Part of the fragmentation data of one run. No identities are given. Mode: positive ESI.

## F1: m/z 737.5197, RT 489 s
724.2479|999  724.0001|835  724.4991|819  735.5104|417  724.7519|386  554.3705|337  438.2796|317  583.3928|301  641.4356|301  612.9134|298
724.9993|292  670.4579|261  735.3019|258  519.2585|256  467.3067|233  409.2620|228  735.1029|228  525.3461|217  583.8957|205  728.4951|200
525.8472|194  415.9345|191

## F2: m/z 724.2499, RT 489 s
685.4404|999  686.4429|421  724.2467|149  687.4440|81

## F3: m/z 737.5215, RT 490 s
724.2487|999  724.5020|796  724.0016|669  409.2587|519  438.2864|472  612.4133|446  496.3257|419  467.3088|406  583.8921|358  554.3714|346
519.2532|323  724.7504|316  525.3448|288  641.4310|278  735.5168|262  380.2352|260  725.0009|243  473.9800|240  380.7376|238  735.5701|238
583.3918|232  699.4849|230

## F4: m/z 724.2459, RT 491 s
685.4378|999  686.4408|369  724.2465|154  687.4406|73

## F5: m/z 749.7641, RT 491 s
749.7646|999  685.4374|457  738.7573|330  738.5076|326  686.4406|200  739.0077|170  739.2596|133  746.5108|121  746.0129|83  88.0761|71
496.3198|67  746.2559|64  554.3668|62  493.3274|61  519.2601|58  438.2820|55  186.1003|51  670.9559|49  735.2581|48  409.2621|47
525.8445|46  679.4639|45

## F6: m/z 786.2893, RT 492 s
786.2898|999  739.0088|505  739.2551|441  738.7559|334  753.0133|325  738.5057|309  753.2684|297  753.5181|289  749.7600|237  750.2623|236
750.0161|218  764.2710|202  739.5051|195  749.5106|144  753.7737|125  739.7626|116  768.0237|107  767.5333|97  783.5203|96  724.2397|95
768.2695|95  767.7868|94

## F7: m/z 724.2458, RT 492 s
685.4368|999  686.4392|404  724.2444|113  687.4444|79

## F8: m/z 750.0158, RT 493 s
750.0158|999  685.4354|741  738.7577|651  738.5096|477  686.4406|366  739.0064|356  88.0749|122  739.2574|117  747.8975|90  454.9613|84
746.4974|81  747.6945|66  748.1077|64  438.2857|60  739.5063|57  525.3478|57  612.4106|54  583.8942|54  409.2654|52  435.2758|52
747.1122|52  487.3113|50

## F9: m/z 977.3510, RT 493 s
977.3498|999  958.3373|122  957.6578|83  467.3024|77  641.4216|66  525.3424|64  957.9957|60  409.2592|54  496.3282|51  583.3951|46
438.2845|45  554.8548|44  699.4670|43  670.4520|38  728.4982|38  240.9451|37  739.0080|37  612.4141|37  669.9409|36  583.8979|36
244.9406|34  99.0450|34

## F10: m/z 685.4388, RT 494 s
685.4383|999

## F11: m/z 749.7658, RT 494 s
685.4366|999  749.7662|606  686.4402|341  738.5095|214  88.0764|143  738.7607|134  739.0047|93  438.2835|67  687.4465|65  467.3034|54
496.3232|40  612.4092|36  519.2648|34  409.2587|32  748.0987|32  746.2730|30  467.8046|29  747.7017|28  583.3927|28  409.7631|27
739.2684|25  736.4991|24

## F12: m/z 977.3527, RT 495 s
977.3516|999  958.3402|63  958.0038|52  957.6689|47  583.3848|46  612.4135|43  467.2983|41  641.4375|41  409.2603|38  974.3965|38
496.8277|38  958.6932|37  254.9675|36  311.1324|36  584.3930|34  313.1479|33  554.3629|33  351.2152|31  845.0834|30  583.8884|30
974.1213|29  612.9091|27

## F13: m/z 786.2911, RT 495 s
786.2900|999  739.2598|782  739.0095|649  753.2748|444  738.5131|436  738.7549|423  753.5182|347  750.0192|300  749.5147|286  753.0191|283
753.7687|255  124.0558|233  750.2704|227  749.7665|218  767.5241|216  739.5197|185  768.0255|184  767.7849|164  767.2828|150  750.5181|141
775.5400|141  783.5237|130

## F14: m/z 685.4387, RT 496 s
685.4379|999

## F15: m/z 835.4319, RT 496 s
685.4380|999  686.4413|446  687.4461|107  833.8226|47  833.5731|33  801.0522|20

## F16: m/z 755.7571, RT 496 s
685.4374|999  753.2689|783  753.5198|678  686.4413|528  753.0194|400  738.7575|391  753.7697|386  739.0090|300  738.5092|269  739.2620|236
754.0197|204  739.5112|116  687.4442|89  752.7648|45  739.7627|41  752.5136|36  753.7001|24  753.9052|22  724.2446|22

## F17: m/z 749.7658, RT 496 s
685.4384|999  749.7645|385  686.4407|287  88.0765|140  738.7594|90  738.5076|84  739.0092|52  687.4451|38  438.2777|27  739.2655|24
746.2568|22

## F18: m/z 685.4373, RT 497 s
685.4369|999

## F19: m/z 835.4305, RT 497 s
685.4369|999  686.4418|403  687.4460|102  833.8193|34  173.0548|21

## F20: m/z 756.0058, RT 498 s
685.4368|999  753.2679|557  686.4407|519  753.5192|448  738.7568|325  753.0172|320  753.7693|277  739.0081|242  738.5059|158  739.2584|154
754.0201|154  687.4431|111  739.5100|103  752.7674|55  754.2733|51  739.7574|26  752.5112|26  754.1132|22

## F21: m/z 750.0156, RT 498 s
685.4381|999  686.4397|350  750.0123|188  738.7582|120  88.0759|79  739.0108|75  738.5072|70  687.4402|45  739.2653|32

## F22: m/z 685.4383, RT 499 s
685.4386|999

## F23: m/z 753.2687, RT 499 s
685.4384|999  686.4415|521  753.2693|491  738.7607|263  739.0087|227  750.0153|227  749.7648|184  738.5095|159  750.2701|154  739.2607|140
687.4426|124  88.0758|94  750.5151|90  739.5118|70  749.5131|65  739.7613|35  750.7633|35

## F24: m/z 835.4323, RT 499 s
685.4379|999  686.4415|394  687.4454|106  833.8214|36  173.0540|25  833.5692|21

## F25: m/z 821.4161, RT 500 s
685.4380|999  686.4399|425  687.4412|112  158.1276|72  819.3140|24  738.7549|23

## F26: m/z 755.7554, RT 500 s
685.4385|999  753.2693|485  686.4408|467  753.5204|426  753.0182|321  738.7567|254  753.7718|254  739.0080|193  738.5089|148  739.2587|145
754.0216|121  687.4460|92  739.5114|71  752.7684|47  739.7635|39  688.4511|22  752.5103|21

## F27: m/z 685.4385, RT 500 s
685.4382|999

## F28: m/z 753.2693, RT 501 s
685.4378|999  686.4414|557  753.2705|473  738.7579|284  739.0098|245  749.7647|206  750.0162|176  738.5067|166  750.2681|164  739.2601|140
687.4465|138  88.0761|109  750.5177|73  739.5099|63  749.5140|62  739.7644|37  750.7725|36  688.4523|23

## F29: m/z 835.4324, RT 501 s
685.4371|999  686.4412|397  687.4445|108  173.0535|27

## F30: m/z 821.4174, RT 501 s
685.4382|999  686.4409|408  687.4456|135  158.1268|59

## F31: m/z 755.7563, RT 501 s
685.4376|999  686.4432|528  753.2706|433  753.5212|371  753.0182|266  753.7708|226  738.7595|203  739.0094|194  738.5087|121  687.4449|115
739.2618|111  754.0203|95  739.5094|68  752.7701|37

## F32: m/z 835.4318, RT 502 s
685.4377|999  686.4412|409  687.4434|106  833.8161|34

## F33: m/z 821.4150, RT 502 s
685.4367|999  686.4400|425  687.4428|105  158.1273|57  688.4508|23

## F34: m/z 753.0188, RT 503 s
685.4378|999  686.4406|515  753.0173|210  738.7585|180  749.7657|152  750.0154|137  739.0101|136  738.5084|119  687.4445|111  750.2657|85
749.5113|76  739.2595|74  88.0755|66  739.5115|50  750.5150|36

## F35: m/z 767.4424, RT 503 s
685.4373|999  686.4396|464  102.0936|278  764.5248|111  753.2664|105  764.2733|102  753.5196|101  687.4431|101  764.7769|63  753.0134|61
750.0162|48  749.7580|46  753.7635|42  764.0277|38  749.5135|31  765.0267|27  738.5087|25  738.7551|24  750.2673|21  739.0098|21
754.0242|21  688.4537|21

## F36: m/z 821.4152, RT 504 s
685.4372|999  686.4400|422  687.4454|111  158.1278|45  801.0504|22  688.4490|21

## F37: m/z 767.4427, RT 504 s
685.4374|999  686.4402|474  102.0935|258  687.4423|109  764.2750|86  764.5234|73  753.2661|69  753.5156|55  764.7814|51  753.0150|38
749.5164|38  764.0216|33  753.7706|32  749.7628|31  750.0200|25  738.7549|24  103.0964|23

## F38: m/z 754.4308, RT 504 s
685.4370|999  686.4410|374  738.7565|95  687.4440|83  739.0091|76  738.5055|65  739.2594|42  739.5089|25  88.0758|25

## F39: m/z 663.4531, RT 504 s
495.2614|999  551.3259|510  439.1956|402  496.2673|342  552.3298|251  607.3929|219  608.3904|119  440.1995|99  383.1320|98  497.2676|42
663.4469|38  553.3315|34  519.2590|32  327.0661|31  441.2026|29  214.9479|26

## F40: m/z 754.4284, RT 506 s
685.4365|999  686.4391|370  738.7581|135  739.0080|106  687.4424|98  738.5104|89  739.2584|65  739.5062|40  88.0756|28  752.7676|22

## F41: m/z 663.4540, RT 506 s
495.2612|999  439.1951|515  551.3254|435  496.2647|292  607.3885|162  552.3304|161  383.1355|119  608.3880|101  497.2656|79  440.2002|78
663.4509|76  172.9548|29  661.5508|29  240.9436|28  553.3307|26

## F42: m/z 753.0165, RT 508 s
685.4370|999  686.4399|526  753.0176|227  738.7574|172  739.0085|159  738.5068|136  750.0149|136  749.7653|120  687.4442|104  739.2596|81
750.2666|67  88.0754|67  749.5115|61  739.5099|39  750.5176|33  739.7623|20

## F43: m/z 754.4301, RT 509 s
685.4359|999  686.4393|356  738.7568|178  739.0079|158  738.5059|144  687.4439|99  739.2574|90  739.5082|45  88.0757|39  739.7595|26
752.7623|25

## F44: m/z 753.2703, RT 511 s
685.4367|999  753.2680|845  739.0091|493  686.4412|490  738.7582|478  738.5070|348  749.7651|326  750.0149|315  739.2590|271  750.2640|235
739.5112|117  88.0754|114  749.5159|114  687.4432|101  750.5175|94  750.7631|43  739.7603|39  740.0089|26  688.4433|23  409.2595|23

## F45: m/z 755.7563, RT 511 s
753.2687|999  685.4368|807  753.5195|805  753.0176|642  738.7582|511  753.7695|470  686.4394|436  739.0078|357  738.5055|310  739.2574|265
754.0206|258  739.5090|106  687.4424|81  739.7566|59  752.7609|57  752.5117|45  753.7040|41  740.0084|23

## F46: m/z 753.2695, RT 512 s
753.2684|999  738.7579|637  685.4379|546  739.0078|534  738.5082|370  749.7664|360  750.0158|343  739.2573|317  686.4413|292  750.2649|223
739.5102|113  750.5198|113  749.5128|89  687.4405|64  88.0765|60  750.7637|46  739.7602|45  409.2595|38  751.0201|32  496.3238|23
641.4345|20  737.5003|20

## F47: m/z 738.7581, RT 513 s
738.7573|999  438.2788|25  641.4384|18  583.3904|17  525.3456|17  496.3253|17  736.2883|16  724.5003|15  409.2558|15  724.7505|15
724.2493|15  435.2835|14  380.2357|13  612.4144|13  467.3040|12  473.9760|11  723.9923|11  554.3712|10  525.8458|10  735.5021|10
670.4482|9  117.0597|8

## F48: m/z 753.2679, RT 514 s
753.2688|999  738.7576|607  739.0085|594  685.4366|530  749.7648|383  738.5074|373  750.0164|353  739.2600|331  750.2666|260  686.4410|242
739.5112|153  750.5165|145  749.5141|120  687.4416|88  750.7714|78  739.7635|57  88.0756|48  380.2389|29  525.3427|25  377.2346|23
751.0182|21  493.3237|20

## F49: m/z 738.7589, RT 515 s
738.7593|999  724.4994|24  496.3248|17  736.0953|16  467.3047|16  435.2831|16  380.2365|16  473.9749|15  409.2608|15  736.4977|15
736.2897|14  724.2491|14  670.4594|14  583.3934|13  554.3666|13  724.7520|13  699.4825|13  438.2829|12  612.4179|12  735.8962|12
415.9345|11  447.2856|11

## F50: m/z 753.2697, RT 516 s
753.2693|999  739.0095|621  738.7597|588  738.5071|447  685.4384|399  750.0179|398  749.7647|388  739.2587|336  750.2662|275  739.5101|167
750.5170|163  686.4435|162  749.5211|94  739.7612|64  88.0766|55  750.7644|53  687.4453|45  583.3961|42  493.3210|24  554.3702|23
641.4306|20  496.3253|20

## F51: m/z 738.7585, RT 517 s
738.7579|999  496.3251|21  583.3878|19  724.4937|19  554.3717|18  438.2829|15  736.0935|13  525.3430|13  670.4576|13  728.4991|12
670.9574|12  723.9915|12  473.9747|12  351.2126|12  736.2863|11  380.2369|11  415.9309|10  612.9083|10  519.2579|10  467.3011|10
612.4106|9  736.4898|9

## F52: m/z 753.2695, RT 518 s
753.2690|999  739.0099|524  738.7581|519  738.5065|400  739.2606|382  750.0157|335  749.7659|331  685.4371|261  750.2672|189  739.5123|144
686.4434|136  749.5141|108  750.5161|102  739.7553|61  750.7664|38  88.0756|37  687.4449|30  554.3713|24  525.3479|22  751.0164|18
699.9774|18  454.9584|18

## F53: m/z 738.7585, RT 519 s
738.7574|999  724.2489|22  554.3702|20  409.2567|19  724.4973|18  583.3898|17  473.9767|16  438.2784|16  380.2370|15  496.3250|15
736.2887|14  525.3496|13  525.8444|13  467.3048|12  641.9356|12  186.1015|12  519.2640|11  699.4739|11  723.9993|11  435.2802|11
551.7083|11  736.4993|11

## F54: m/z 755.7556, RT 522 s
753.2694|999  753.5188|933  753.0177|645  753.7723|602  738.7589|517  739.0087|397  738.5073|337  739.2601|274  754.0209|271  685.4377|221
739.5093|135  686.4417|95  752.7683|77  739.7582|55  752.5238|48  753.7023|27  687.4443|24  754.1058|21

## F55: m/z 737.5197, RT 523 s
409.2613|999  438.2782|922  641.4382|898  583.3919|868  525.3471|740  473.9752|709  416.2667|673  554.3663|664  496.8287|648  699.9772|630
612.4084|625  583.8904|617  467.3045|614  380.2364|601  496.3230|585  612.9108|583  735.5025|578  724.2488|574  699.4813|556  641.9380|551
525.8405|524  724.4966|522

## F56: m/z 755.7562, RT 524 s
753.2676|999  753.5191|901  753.0170|666  753.7686|593  738.7581|501  739.0088|465  738.5080|368  754.0192|285  739.2593|263  685.4362|217
739.5095|172  686.4407|109  739.7610|69  752.7612|65  752.5132|58  753.7026|26  687.4384|23  740.0175|20

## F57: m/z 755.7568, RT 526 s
753.2694|999  753.5201|938  753.0180|688  753.7714|619  738.7591|503  739.0093|458  738.5074|355  739.2606|314  754.0221|303  685.4365|205
739.5108|162  686.4420|114  739.7608|79  752.7668|70  752.5128|51  740.0085|29  687.4401|26  753.8960|25  753.6990|24  754.1071|22

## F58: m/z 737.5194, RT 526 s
554.3705|999  612.4095|859  641.4388|852  525.3444|823  467.3091|821  435.2790|814  409.2576|808  496.3286|801  377.2387|783  493.3252|760
670.4556|747  724.2432|674  438.2793|669  371.2310|633  583.3906|625  313.1858|623  415.9370|610  554.8701|610  474.3126|595  699.9794|592
473.9821|590  724.4982|582

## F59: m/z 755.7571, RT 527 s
753.2693|999  753.5217|881  753.0180|702  753.7723|591  738.7595|454  739.0085|393  739.2606|278  738.5103|263  754.0222|259  685.4384|167
739.5153|134  686.4415|88  752.7661|83  752.5181|59  739.7643|47  753.7039|38  753.9083|28  740.0132|25  754.1036|24

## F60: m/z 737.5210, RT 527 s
525.3506|999  409.2574|983  496.3310|902  612.4177|852  415.9330|803  735.5027|669  467.3055|645  641.4352|642  438.2812|616  583.3892|601
699.4832|587  699.9855|563  670.9570|548  525.8509|530  493.3279|521  380.2361|500  735.8908|497  351.2145|491  447.2837|489  554.3690|489
380.7408|484  729.0121|484

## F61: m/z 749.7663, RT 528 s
749.7659|999  685.4393|634  738.5101|359  738.7577|328  686.4411|173  746.2564|138  739.0074|134  88.0754|133  747.9012|118  525.3482|105
496.3284|88  641.4373|83  583.3936|76  739.2596|74  438.2779|71  409.2611|71  554.3701|70  670.4631|69  474.3060|66  612.4091|66
746.0106|65  380.2376|61

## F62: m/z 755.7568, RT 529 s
753.2698|999  753.5198|839  753.0183|633  753.7716|548  738.7582|500  739.0100|434  738.5078|284  739.2609|266  754.0220|260  685.4397|183
739.5115|129  752.7677|102  686.4385|91  739.7608|68  752.5139|53  753.7002|35  754.1026|29  753.8928|28  740.0145|26  753.4192|22

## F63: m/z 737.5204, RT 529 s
409.2579|999  612.4124|946  554.3694|933  467.3040|876  525.3461|719  380.2380|679  641.9342|655  641.4384|632  583.3857|614  670.4578|606
670.9547|582  496.3248|580  438.2882|579  473.9761|579  496.8328|557  737.5124|530  157.0761|508  554.8652|483  735.5208|458  415.9317|452
699.4894|444  447.2872|442

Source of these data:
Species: Paenibacillus
Acquired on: impact HD
Medium: BHI
Material: bacterial culture extract
Time: 48 h
Data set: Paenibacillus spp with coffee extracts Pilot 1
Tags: Paenibacillus, Coffee
